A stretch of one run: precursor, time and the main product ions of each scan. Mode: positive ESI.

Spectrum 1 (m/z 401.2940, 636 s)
343.2195 2
343.1317 2
183.1625 12
159.1169 1
157.1004 1
150.1047 2
147.1856 4
135.1168 1
121.1015 2
119.0860 2
109.1014 3
107.0856 2
95.0861 3
93.0701 2
81.0702 3
74.0970 100
62.9822 2
57.0706 4

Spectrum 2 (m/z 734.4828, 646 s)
220.7636 5
185.1593 40
183.8707 2
183.1626 42
147.1859 11
96.9223 2
87.8623 3
75.1003 3
74.0971 100
57.0707 4

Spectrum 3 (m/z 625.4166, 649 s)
411.0284 2
357.1779 2
355.8334 2
333.2736 2
312.2999 2
303.3468 3
303.3113 3
217.2717 11
211.8885 2
185.1594 33
184.1657 3
183.1626 22
171.0143 3
159.1167 2
147.1855 9
75.1005 4
74.0971 100

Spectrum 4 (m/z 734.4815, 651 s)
405.2905 1
403.2911 2
303.3237 2
297.1548 1
294.2243 3
292.2258 1
186.1626 2
185.1595 51
184.1644 3
183.1624 52
147.1857 13
75.1002 1
74.0971 100
57.0705 2

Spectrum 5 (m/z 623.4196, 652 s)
185.1594 23
184.1657 1
183.1625 39
147.1858 9
75.1005 2
74.0971 100
57.0706 2

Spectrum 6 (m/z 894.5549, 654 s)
447.5007 2
405.2889 6
403.2913 25
401.2940 20
303.3224 7
294.2263 9
292.2276 8
185.1596 36
183.1625 100
147.1857 18
112.0357 2
109.8693 2
74.9419 2
74.0971 97

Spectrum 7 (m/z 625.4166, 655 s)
303.3506 2
303.3165 2
289.2085 1
186.1617 2
185.1594 36
184.1664 2
183.1624 23
171.0141 2
147.1852 9
141.0654 1
75.1004 4
74.0970 100
59.0909 1
57.0706 2

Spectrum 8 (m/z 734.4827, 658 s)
405.2881 2
303.3250 1
294.2248 4
292.2271 1
186.1613 1
185.1594 52
184.1654 3
183.1624 52
147.1858 15
142.1588 2
75.1004 3
74.0971 100
57.0706 2

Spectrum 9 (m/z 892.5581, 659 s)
716.3355 2
591.4825 2
524.3960 2
500.8348 2
480.3678 2
403.2922 13
401.2945 22
387.7267 2
373.4285 2
309.9562 2
292.2269 8
218.1902 6
185.1593 14
183.1625 100
175.0201 2
147.1861 14
74.0971 78

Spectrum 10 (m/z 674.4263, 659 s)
560.2227 2
557.9883 3
303.3377 4
292.2271 3
240.9229 3
217.1460 12
217.1203 6
214.8061 2
185.1596 13
183.1625 58
147.1858 11
129.1372 2
74.0971 100
57.0706 5

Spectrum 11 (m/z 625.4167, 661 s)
511.4583 2
291.9785 2
185.1592 34
183.1620 25
171.0136 2
147.1853 9
75.1004 3
74.0970 100
57.0706 3

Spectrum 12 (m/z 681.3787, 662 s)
352.1840 4
350.1847 2
303.3358 3
243.1185 5
241.1222 3
217.0429 2
217.0177 8
207.1399 2
205.1443 5
185.1599 5
183.1630 7
134.0522 18
132.0553 33
131.0491 2
96.0790 4
75.1005 4
74.0971 100
57.0706 4

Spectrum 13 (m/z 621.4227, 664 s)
185.1592 12
183.1623 50
147.1855 10
74.0970 100
57.0706 2

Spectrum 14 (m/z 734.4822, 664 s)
303.3424 2
294.2261 4
292.2298 2
217.7964 4
217.7701 2
194.1142 1
186.1626 1
185.1593 53
184.1659 4
183.1624 56
147.1857 13
142.1596 3
91.9500 1
75.8872 1
75.1005 2
74.0970 100
71.0019 1
57.0707 1

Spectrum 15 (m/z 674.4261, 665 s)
303.3419 3
280.6930 3
218.0336 10
218.0083 5
185.1604 12
183.1624 51
177.0937 3
158.8451 2
147.1855 8
133.8302 3
123.1140 3
74.0971 100
57.0707 4

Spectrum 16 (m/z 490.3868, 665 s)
490.3882 19
458.3582 20
303.3418 6
281.9599 5
138.1767 5
74.0970 100
57.0707 8

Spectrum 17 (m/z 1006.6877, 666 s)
459.3612 20
386.2737 11
183.1617 3
74.0970 100

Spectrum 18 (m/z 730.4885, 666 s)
403.2889 2
401.2927 2
294.2246 2
292.2269 4
185.1593 15
183.1623 76
147.1855 13
74.0970 100
57.0707 1

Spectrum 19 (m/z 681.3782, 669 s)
567.7291 2
352.1842 2
303.3210 3
243.1175 3
241.1217 4
207.1421 3
205.1445 5
185.1592 4
183.1626 6
154.1227 2
147.1864 2
134.0523 15
132.0552 28
96.0791 3
75.1004 5
74.0970 100
57.0707 4

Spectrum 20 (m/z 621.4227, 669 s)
621.4180 1
185.1593 12
183.1624 55
147.1856 10
74.0970 100
57.0706 2

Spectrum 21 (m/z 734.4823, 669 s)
557.1148 1
447.7026 1
391.6574 2
352.8630 1
303.3369 2
294.2260 2
235.8987 1
196.9966 1
185.1594 41
184.1654 3
183.1624 45
147.1855 11
142.1591 4
105.8524 1
75.1003 3
74.0971 100
57.0706 1

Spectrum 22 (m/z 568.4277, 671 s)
463.4273 1
303.3109 1
199.1806 6
183.1633 1
182.1541 11
132.0552 13
96.0788 1
89.0604 1
74.0970 100
57.0706 6

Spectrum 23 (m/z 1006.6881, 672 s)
577.8795 2
459.3611 21
386.3255 2
386.2741 12
341.9284 2
303.3305 6
184.1663 2
183.1618 3
74.0970 100

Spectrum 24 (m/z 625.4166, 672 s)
428.9348 2
220.1314 6
185.1593 34
183.1625 25
152.9276 2
147.1862 10
147.1491 2
75.1004 3
74.0971 100
59.0500 2
57.0705 3

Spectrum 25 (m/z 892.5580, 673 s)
525.2851 4
403.2915 16
401.2937 31
303.3478 4
303.3134 6
294.2232 4
292.2282 10
244.0381 3
185.1593 16
183.1623 100
147.1858 9
74.0971 70

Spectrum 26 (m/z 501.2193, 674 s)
218.9122 21
172.0484 5
74.0970 100
67.9102 5

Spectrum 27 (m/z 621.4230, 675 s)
303.3212 1
185.1593 15
183.1625 63
147.1857 10
75.1005 1
74.0971 100
57.0706 2

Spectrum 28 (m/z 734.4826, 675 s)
653.7568 2
303.3347 3
294.2256 5
186.1625 2
185.1594 38
183.1624 42
147.1857 11
142.1593 3
112.0500 2
75.1004 4
74.0971 100
57.0707 2
54.9877 1

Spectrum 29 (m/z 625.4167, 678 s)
554.5547 4
316.2487 3
185.1595 24
183.1623 18
171.0137 6
147.1858 8
75.1006 4
74.0971 100
61.9224 3

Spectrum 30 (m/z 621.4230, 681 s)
621.4156 2
303.3452 1
303.3094 1
246.0590 1
245.8278 1
185.1598 12
184.1663 2
183.1624 47
147.1856 9
89.8611 1
74.0971 100
69.9799 1
57.0707 2
50.9930 1

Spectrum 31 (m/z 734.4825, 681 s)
498.1029 4
185.8981 4
185.1596 39
183.1624 36
147.1861 12
74.0971 100
57.0706 5

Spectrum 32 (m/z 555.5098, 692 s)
445.0998 2
352.9256 3
273.2667 2
265.8282 3
186.1488 60
154.1226 26
109.1014 3
74.0970 100
57.0707 10
52.0822 2

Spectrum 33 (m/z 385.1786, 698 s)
385.1776 100
303.3372 18
74.0968 8

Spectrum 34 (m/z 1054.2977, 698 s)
415.0380 14
359.0294 49
355.0697 53
344.9767 21
303.0217 8
299.0622 100
285.0090 39
283.0291 9
281.0498 13
239.0951 72
225.0428 50
221.0847 11
167.0555 75
149.0453 15
125.9769 8
114.0739 9
91.0579 73
73.0475 66

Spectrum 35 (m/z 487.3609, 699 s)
487.3614 100
371.1613 24
80.9482 13
74.0972 37

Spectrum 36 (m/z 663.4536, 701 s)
607.3884 8
551.3282 34
495.3517 3
495.2665 100
495.1828 2
439.2031 70
383.1408 53
381.3131 2
327.0781 41
307.1085 2
293.7809 1
251.0466 5
158.1820 2
147.1164 2
83.0226 1
74.0969 4
57.0706 25
55.0282 4

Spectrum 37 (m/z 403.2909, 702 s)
233.3256 6
223.3345 13
183.1621 7
113.4909 6
80.9484 19
74.0970 100
73.5584 6
64.6611 5
57.8627 6
50.4087 5

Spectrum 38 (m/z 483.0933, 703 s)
442.2997 15
437.3584 6
398.1687 10
367.7643 5
358.8942 5
357.1472 100
357.1010 7
214.2106 5
80.9482 21
59.0749 6
57.9950 5

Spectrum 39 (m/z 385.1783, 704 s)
385.1792 100
303.3315 16
74.0969 6

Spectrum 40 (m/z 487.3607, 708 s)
487.3626 100
428.5013 4
371.1621 16
80.9486 9
79.9350 3
74.0972 45

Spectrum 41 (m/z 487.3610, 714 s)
487.3620 100
371.1638 12
365.0768 3
341.3735 3
308.6698 3
303.3193 6
240.0997 3
239.2245 3
217.1288 3
129.9868 4
80.9485 6
74.0971 34

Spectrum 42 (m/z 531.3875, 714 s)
531.3881 100
357.1482 33
303.3223 5
80.9485 11
79.0375 5
74.0970 8
49.9995 6

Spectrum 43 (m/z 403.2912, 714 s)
399.3698 4
303.3368 5
183.1627 6
159.1940 4
90.9773 5
82.9455 7
80.9483 13
74.0971 100

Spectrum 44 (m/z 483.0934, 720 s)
357.1470 100
303.3167 4
222.7849 3
219.1703 12
210.1835 3
198.9659 3
106.0533 3
89.0603 4
80.9485 19
62.9825 3

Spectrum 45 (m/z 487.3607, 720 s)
487.3616 100
416.4486 4
371.1624 10
303.3351 5
303.3006 4
293.7213 4
273.0920 4
128.9205 4
80.9483 4
74.0970 32
66.9492 4
57.0407 4
56.9575 3

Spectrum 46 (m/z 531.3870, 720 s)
531.3867 100
357.1467 38
289.3085 5
121.9399 5
80.9482 14
62.9895 5

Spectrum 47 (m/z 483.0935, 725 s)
478.4857 3
398.1756 4
357.1470 100
303.3216 4
255.7601 2
136.1200 2
107.0850 3
90.9770 3
89.0608 2
80.9485 19

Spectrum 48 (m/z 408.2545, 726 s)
335.1666 23
303.3150 5
297.0995 5
218.2682 18
174.7833 5
161.8130 5
124.9176 4
105.0509 5
74.0970 100
57.0707 12

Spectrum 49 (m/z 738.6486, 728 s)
738.6489 100
457.3769 54
303.3304 22
180.9781 5
95.9572 5
74.0972 24
57.0860 5
54.9589 5

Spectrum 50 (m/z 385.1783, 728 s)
385.1788 100
303.3277 8
198.0227 4
197.9178 4
74.0969 22

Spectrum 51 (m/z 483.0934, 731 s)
419.6688 3
398.1725 3
357.1469 100
225.8947 4
220.8803 3
121.0382 3
80.9484 17
74.0970 3
65.8839 3

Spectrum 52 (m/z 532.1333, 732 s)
372.7873 5
357.1465 100
74.0970 14

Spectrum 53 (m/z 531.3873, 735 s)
531.3875 100
357.1491 30
354.3781 5
277.1038 6
239.1062 6
80.9483 13
64.9782 6

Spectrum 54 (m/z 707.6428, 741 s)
707.6408 100
539.5204 5
357.1474 12
76.9901 4
74.0973 23

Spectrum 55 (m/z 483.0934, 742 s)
441.8538 3
357.1469 100
303.3264 5
248.7634 3
186.8762 3
90.9770 4
80.9482 17
53.9304 3

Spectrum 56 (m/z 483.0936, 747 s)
442.8609 4
398.1715 6
357.1470 100
242.9532 5
198.9652 6
162.0549 4
80.9485 16

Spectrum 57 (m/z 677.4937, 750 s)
357.1466 9
329.0296 4
184.9358 3
74.0971 100
57.0706 4

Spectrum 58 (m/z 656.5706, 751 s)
656.5713 100
457.3776 33
375.2992 42
303.3333 4
90.9767 5
80.9481 4
74.0967 10
72.9504 5

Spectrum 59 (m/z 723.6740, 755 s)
723.6739 100
642.7694 5
509.9083 5
303.3490 6
303.3137 8
163.0439 6
129.9879 19
74.0970 6

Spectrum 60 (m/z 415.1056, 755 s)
400.0632 4
365.1370 5
357.1917 3
357.1474 100
303.3396 6
303.3044 6
277.8178 4
94.8610 5
91.0579 6
82.9454 7
80.9483 30
62.9823 6
59.9067 5

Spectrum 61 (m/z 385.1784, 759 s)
385.1801 100
303.3120 8
218.2794 26
174.0762 6
125.8566 5

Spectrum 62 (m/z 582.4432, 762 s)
313.5367 6
218.4033 18
218.3777 11
203.6034 6
172.8753 5
152.2849 7
112.1557 6
110.3706 6
98.6135 6
74.0970 100
69.3354 7
54.2947 6
53.4062 5

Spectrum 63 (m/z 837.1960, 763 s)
837.1973 100
790.9099 6
396.4641 6
371.1618 20
357.0680 15
303.3110 8
301.0596 16
239.0932 7
167.0558 6
153.8742 6
91.0580 13
89.0970 5
80.9485 9
74.0970 15
73.0474 15
63.9915 6

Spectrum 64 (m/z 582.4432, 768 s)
303.3420 13
303.3069 11
118.0004 5
74.0971 100
57.0706 7

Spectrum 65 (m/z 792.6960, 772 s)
792.6963 100
513.4390 29
511.4225 35
465.9245 3
304.3661 3
303.3399 7
284.8939 3
90.9774 3
80.9489 3
74.0974 3

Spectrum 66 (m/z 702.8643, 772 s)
666.9415 7
427.1997 6
371.1633 33
282.0631 6
226.9515 100
158.9641 68
147.8711 6
129.9877 12
90.9773 78
80.9484 9
73.8843 6

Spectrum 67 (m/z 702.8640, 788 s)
439.1537 7
373.1633 6
371.1624 37
362.9282 5
303.3327 7
226.9516 100
158.9643 68
129.9875 19
90.9772 69
80.9483 13
55.0057 4

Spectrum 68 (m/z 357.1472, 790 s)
357.1474 100
250.9163 4
59.9762 5

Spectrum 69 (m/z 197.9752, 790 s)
172.8981 5
142.1593 53
129.9878 81
122.0291 5
90.9772 7
85.9983 10
62.9824 100

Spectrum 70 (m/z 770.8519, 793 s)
482.4423 7
373.1632 10
371.1624 51
362.9230 8
303.3156 9
286.8365 6
265.9651 7
256.2660 6
226.9519 100
217.0216 14
216.9953 26
158.9641 52
129.9878 18
90.9772 78
80.9484 7
62.9284 5
59.9504 6

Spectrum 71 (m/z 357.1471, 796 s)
357.1469 100
303.3387 6
303.3057 6
55.9939 5

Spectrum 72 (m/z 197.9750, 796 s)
164.1590 5
142.1593 39
129.9877 68
100.9731 5
90.9772 8
85.9983 13
70.0380 5
62.9824 100

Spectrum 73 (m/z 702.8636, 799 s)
640.6384 4
451.7643 4
439.1519 4
371.1620 30
362.9250 8
303.3361 9
265.9619 7
243.2150 5
226.9516 100
217.0064 30
158.9642 63
129.9879 15
90.9772 76
89.0603 7
80.9488 5

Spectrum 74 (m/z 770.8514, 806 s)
371.1634 34
362.9266 12
303.3105 15
296.3657 7
295.2918 7
265.9628 9
226.9516 100
158.9641 50
144.1102 6
129.9877 15
90.9773 69
80.9478 6
74.0974 8
71.0927 6

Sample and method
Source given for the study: environmental samples
MS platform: Q Exactive HF
Preparation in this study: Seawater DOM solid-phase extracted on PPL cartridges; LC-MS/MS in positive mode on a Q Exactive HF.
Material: seawater dissolved organic matter
Setting: ocean cast 43
Extract: PPL solid-phase extraction
Method: LC-MS/MS positive mode, Q Exactive HF
Study: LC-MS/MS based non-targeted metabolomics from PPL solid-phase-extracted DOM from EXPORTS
